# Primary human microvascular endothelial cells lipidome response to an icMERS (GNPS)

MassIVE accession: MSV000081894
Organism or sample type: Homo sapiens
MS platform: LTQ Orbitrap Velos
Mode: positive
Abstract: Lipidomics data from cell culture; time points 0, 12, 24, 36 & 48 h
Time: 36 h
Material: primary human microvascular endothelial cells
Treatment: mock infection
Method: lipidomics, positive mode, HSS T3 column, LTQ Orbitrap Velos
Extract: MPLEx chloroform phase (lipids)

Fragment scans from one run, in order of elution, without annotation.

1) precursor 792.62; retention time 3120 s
major (> 10 %) at m/z 184.0598 / 605.6089 / 606.6412 / 607.5756 / 734.5973.
minor (≤ 10 %) at m/z 651.5278 / 733.5167.

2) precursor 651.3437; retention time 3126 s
major (> 10 %) at m/z 295.2981 / 321.9930 / 634.2533.
minor (≤ 10 %) at m/z 277.3254 / 595.3549.

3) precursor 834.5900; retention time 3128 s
major (> 10 %) at m/z 184.0641 / 185.0189 / 309.2962.
minor (≤ 10 %) at m/z 186.0210 / 227.2326 / 649.6091 / 747.5321.

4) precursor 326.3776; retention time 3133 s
major (> 10 %) at m/z 57.0627 / 71.0807 / 113.1369 / 308.3566 / 309.3800.
minor (≤ 10 %) at m/z 155.2041 / 280.2412 / 295.2768 / 311.0750.

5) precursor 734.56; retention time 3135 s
major (> 10 %) at m/z 184.0738 / 185.0588 / 186.0670.

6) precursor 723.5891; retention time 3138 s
major (> 10 %) at m/z 184.1236 / 302.1685 / 340.3340 / 362.2510 / 363.2508 / 467.3462 / 540.4201 / 623.4996.
minor (≤ 10 %) at m/z 283.2604 / 366.3459 / 422.3988 / 583.4684 / 662.5560 / 705.4661.

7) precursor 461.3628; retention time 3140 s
major (> 10 %) at m/z 85.0930 / 113.0850 / 141.0838 / 149.0395 / 155.1514 / 288.2530 / 289.1156 / 303.1138 / 307.1344 / 321.1490 / 443.4471.
minor (≤ 10 %) at m/z 83.0740 / 167.0512 / 191.1825 / 415.3078 / 442.4724.

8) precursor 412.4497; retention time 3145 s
major (> 10 %) at m/z 212.2378 / 240.2690 / 412.4519.
minor (≤ 10 %) at m/z 156.1750 / 184.2063 / 216.2328 / 244.2635 / 268.3002 / 296.3314 / 300.3265 / 366.4095 / 394.4408.

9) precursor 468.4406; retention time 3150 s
major (> 10 %) at m/z 311.2946 / 328.3212 / 368.3527 / 468.4417.

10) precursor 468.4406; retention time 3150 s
major (> 10 %) at m/z 311.3040 / 328.3274 / 368.3607.
minor (≤ 10 %) at m/z 369.3391 / 412.3122.

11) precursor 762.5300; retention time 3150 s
major (> 10 %) at m/z 184.0736 / 185.0772 / 186.0779.
minor (≤ 10 %) at m/z 187.0813.

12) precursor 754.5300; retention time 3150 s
major (> 10 %) at m/z 146.9821 / 184.0738 / 549.4885 / 571.4707 / 695.4630 / 754.5363.

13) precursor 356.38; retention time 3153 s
major (> 10 %) at m/z 328.3216.

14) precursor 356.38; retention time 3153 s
major (> 10 %) at m/z 328.3534.
minor (≤ 10 %) at m/z 282.3493 / 328.9926.

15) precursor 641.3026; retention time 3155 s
major (> 10 %) at m/z 267.2622 / 340.0241 / 624.2213.
minor (≤ 10 %) at m/z 249.2975.

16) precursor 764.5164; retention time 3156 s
major (> 10 %) at m/z 184.0737 / 227.2012 / 255.2326 / 283.2638 / 623.5048.

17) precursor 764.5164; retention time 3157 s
major (> 10 %) at m/z 184.1131 / 579.6440 / 623.5946.
minor (≤ 10 %) at m/z 227.2418 / 283.3001.

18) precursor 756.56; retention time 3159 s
major (> 10 %) at m/z 184.0649 / 573.4875 / 696.5996 / 697.5276.
minor (≤ 10 %) at m/z 572.5763 / 695.9413.

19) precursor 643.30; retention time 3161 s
major (> 10 %) at m/z 267.3113 / 268.2324 / 269.3286 / 342.0016 / 626.2644.
minor (≤ 10 %) at m/z 340.0585 / 624.9291.

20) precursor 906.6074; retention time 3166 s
major (> 10 %) at m/z 227.2024 / 297.2054 / 308.2218 / 309.2916 / 310.3231 / 311.3798 / 326.3962 / 624.5240 / 652.7315 / 721.5631 / 846.6384 / 847.6837 / 868.1993 / 870.8478 / 872.0061 / 872.8756 / 888.7823 / 889.7809.
minor (≤ 10 %) at m/z 199.1384 / 429.2377 / 463.3485 / 526.5200 / 625.5878 / 724.6866 / 761.5678 / 772.2180 / 808.7034 / 876.2541.

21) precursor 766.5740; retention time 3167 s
major (> 10 %) at m/z 184.0582 / 283.2751 / 624.6438 / 625.5550.
minor (≤ 10 %) at m/z 227.1788 / 228.1935 / 255.2492 / 284.2754 / 623.5752.

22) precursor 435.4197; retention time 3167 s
major (> 10 %) at m/z 95.0854 / 97.1010 / 109.1012 / 111.1168 / 113.0597 / 123.1169 / 137.0961 / 137.1327 / 141.0911 / 149.1327 / 151.1483 / 155.1069 / 165.1277 / 165.1641 / 179.1434 / 179.1798 / 183.1382 / 189.1642 / 193.1589 / 193.1952 / 197.1541 / 207.1746 / 221.1903 / 225.1855 / 235.2060 / 249.2217 / 417.4098 / 435.4185.

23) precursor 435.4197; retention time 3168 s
major (> 10 %) at m/z 267.2468 / 281.2828 / 295.2788 / 309.2694 / 323.3260 / 337.3577 / 351.3419 / 365.3805 / 399.4296 / 417.4226.
minor (≤ 10 %) at m/z 123.1286 / 137.1366 / 151.1449 / 165.1751 / 179.1830 / 183.1674 / 207.1992 / 221.2145 / 225.2004 / 239.2404 / 249.2783 / 253.2344 / 263.2348 / 277.2898 / 291.2641 / 333.3544 / 379.3561 / 389.4355.

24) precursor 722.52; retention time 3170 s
major (> 10 %) at m/z 184.0634 / 185.0453 / 359.2680 / 361.2714 / 362.2633 / 364.2490 / 704.5868.
minor (≤ 10 %) at m/z 186.0463 / 597.5638 / 598.5843.

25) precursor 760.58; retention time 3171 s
major (> 10 %) at m/z 184.0522 / 185.0711 / 186.0522.

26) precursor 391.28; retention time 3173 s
major (> 10 %) at m/z 71.0351 / 113.1215 / 149.0085 / 167.0512 / 261.0029 / 279.1451 / 373.4266.

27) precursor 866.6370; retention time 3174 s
major (> 10 %) at m/z 184.0717 / 681.6111 / 808.7682.

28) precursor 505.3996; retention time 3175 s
major (> 10 %) at m/z 449.3680 / 487.5029.
minor (≤ 10 %) at m/z 109.0746 / 207.2468 / 267.2318 / 379.2902 / 431.4187 / 445.4772 / 446.3337 / 447.5399 / 450.1569 / 459.4536 / 486.4673 / 488.4568.

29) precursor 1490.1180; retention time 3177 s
major (> 10 %) at m/z 732.6038 / 746.6176 / 758.6168 / 772.6245.
minor (≤ 10 %) at m/z 915.6270 / 941.7152 / 1431.0775.

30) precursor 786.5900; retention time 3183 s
major (> 10 %) at m/z 184.0737 / 185.0772 / 186.0779.

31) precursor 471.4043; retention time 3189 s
major (> 10 %) at m/z 135.0021 / 247.0861 / 359.2166.
minor (≤ 10 %) at m/z 89.0509 / 201.1106.

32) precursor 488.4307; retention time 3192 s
major (> 10 %) at m/z 432.3945 / 470.3868 / 471.4901.

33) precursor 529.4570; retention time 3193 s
major (> 10 %) at m/z 412.5081 / 473.4272 / 511.4524 / 512.5020.
minor (≤ 10 %) at m/z 217.2458 / 398.4596 / 455.5555 / 483.5635 / 487.6596.

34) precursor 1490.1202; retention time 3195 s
major (> 10 %) at m/z 732.5935 / 733.6115 / 734.6107 / 746.6537 / 747.6392 / 758.6422 / 759.6434 / 760.6189 / 773.6505 / 1433.1251.
minor (≤ 10 %) at m/z 748.6707 / 772.6339 / 774.6342 / 916.7621 / 942.7135 / 943.8101.

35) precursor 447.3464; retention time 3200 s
major (> 10 %) at m/z 99.1171 / 141.1406 / 289.0897 / 307.2523.
minor (≤ 10 %) at m/z 149.0847.

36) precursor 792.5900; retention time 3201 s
major (> 10 %) at m/z 184.0403 / 607.5942 / 650.6116 / 651.5399.
minor (≤ 10 %) at m/z 605.5902 / 606.7062 / 649.5850.

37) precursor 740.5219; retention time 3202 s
major (> 10 %) at m/z 91.0541 / 95.0854 / 109.1012 / 119.0856 / 133.1014 / 184.0737 / 203.1798 / 239.2374 / 313.2744 / 330.2798 / 599.5044.
minor (≤ 10 %) at m/z 93.0698 / 97.1011 / 105.0698 / 107.0855 / 117.0698 / 121.1014 / 123.1169 / 131.0858 / 147.1171 / 367.2847 / 557.5096.

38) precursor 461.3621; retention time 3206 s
major (> 10 %) at m/z 85.1026 / 99.0775 / 141.1095 / 149.0517 / 155.1594 / 289.0793 / 303.0818 / 307.1520 / 321.1877 / 443.4365.
minor (≤ 10 %) at m/z 83.1121 / 113.1081 / 167.0423 / 207.1658 / 405.4200 / 433.5044.

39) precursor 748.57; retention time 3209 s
major (> 10 %) at m/z 184.0266 / 185.0829 / 186.1257 / 359.2226 / 361.2916 / 362.3107 / 388.2578 / 390.2809 / 730.5427.
minor (≤ 10 %) at m/z 364.3753 / 387.3391 / 563.5782 / 607.6033 / 624.5800.

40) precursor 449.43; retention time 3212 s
major (> 10 %) at m/z 137.1542 / 141.1086 / 142.1810 / 179.1372 / 193.2197 / 197.1560 / 211.1685 / 225.1712 / 239.2335 / 253.2593 / 267.2673 / 281.2393 / 290.2176 / 291.2179 / 295.2629 / 309.2806 / 323.3170 / 337.3187 / 351.3463 / 365.3658 / 379.3925 / 393.4359 / 403.4733 / 413.4557 / 431.4641.
minor (≤ 10 %) at m/z 123.1014 / 151.1688 / 183.1294.

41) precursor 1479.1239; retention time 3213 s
major (> 10 %) at m/z 720.6650 / 721.6494 / 732.7306 / 733.6791 / 734.6876 / 735.6715 / 746.7029 / 747.6934 / 758.6994 / 759.6881 / 772.7423 / 773.7139 / 1420.2968.
minor (≤ 10 %) at m/z 903.8065 / 904.8132 / 941.8109 / 942.8335.

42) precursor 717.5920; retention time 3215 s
major (> 10 %) at m/z 184.0718 / 185.0522 / 577.5483.
minor (≤ 10 %) at m/z 576.5995 / 700.6418.

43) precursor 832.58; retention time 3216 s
major (> 10 %) at m/z 184.0579 / 649.5887 / 772.7087 / 773.6255.
minor (≤ 10 %) at m/z 648.6245.

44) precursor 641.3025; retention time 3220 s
major (> 10 %) at m/z 267.2384 / 340.0384 / 622.9390 / 624.2499.
minor (≤ 10 %) at m/z 249.2192.

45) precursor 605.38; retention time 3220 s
major (> 10 %) at m/z 493.2506 / 549.3131 / 605.3756.
minor (≤ 10 %) at m/z 95.0854 / 109.1012 / 265.2528.

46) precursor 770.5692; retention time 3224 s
major (> 10 %) at m/z 184.0759 / 629.6357 / 710.5757 / 711.5732.

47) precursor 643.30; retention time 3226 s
major (> 10 %) at m/z 269.2953 / 342.0439 / 626.2868.
minor (≤ 10 %) at m/z 340.1103 / 341.0286 / 625.1327.

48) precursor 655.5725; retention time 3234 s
major (> 10 %) at m/z 145.0616 / 147.1136 / 159.0654 / 173.1142 / 175.1854 / 185.2317 / 187.1209 / 199.2135 / 201.1507 / 203.1815 / 213.1412 / 215.2443 / 227.1781 / 255.1630 / 297.2580 / 315.3055 / 341.3304 / 353.3786 / 367.4421 / 369.4095 / 371.4032 / 387.3480 / 509.5122 / 581.5204 / 599.5101 / 637.7387.
minor (≤ 10 %) at m/z 161.1187 / 171.1698.

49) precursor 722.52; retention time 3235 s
major (> 10 %) at m/z 184.0750 / 359.3039 / 364.2947 / 704.5963.
minor (≤ 10 %) at m/z 185.0753 / 283.2750.

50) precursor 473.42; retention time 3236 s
major (> 10 %) at m/z 135.0021 / 136.0042 / 136.9791 / 247.1187 / 248.1587 / 249.1299 / 359.2915 / 360.3220 / 361.2591 / 417.2703 / 455.4410.
minor (≤ 10 %) at m/z 89.1210 / 202.1587 / 342.3636 / 351.3197.

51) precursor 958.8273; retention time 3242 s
major (> 10 %) at m/z 295.3455 / 307.2628 / 309.3486 / 395.2385 / 459.4451 / 503.6772 / 540.4111 / 547.5696 / 624.1078 / 648.1798 / 653.6836 / 685.5948 / 687.6979 / 692.6093 / 718.7542 / 846.8418 / 860.8436 / 871.9954 / 900.8903 / 903.7026 / 909.9865 / 916.7914 / 922.9587 / 923.9445 / 927.4453 / 940.9021 / 941.9213 / 951.0957.
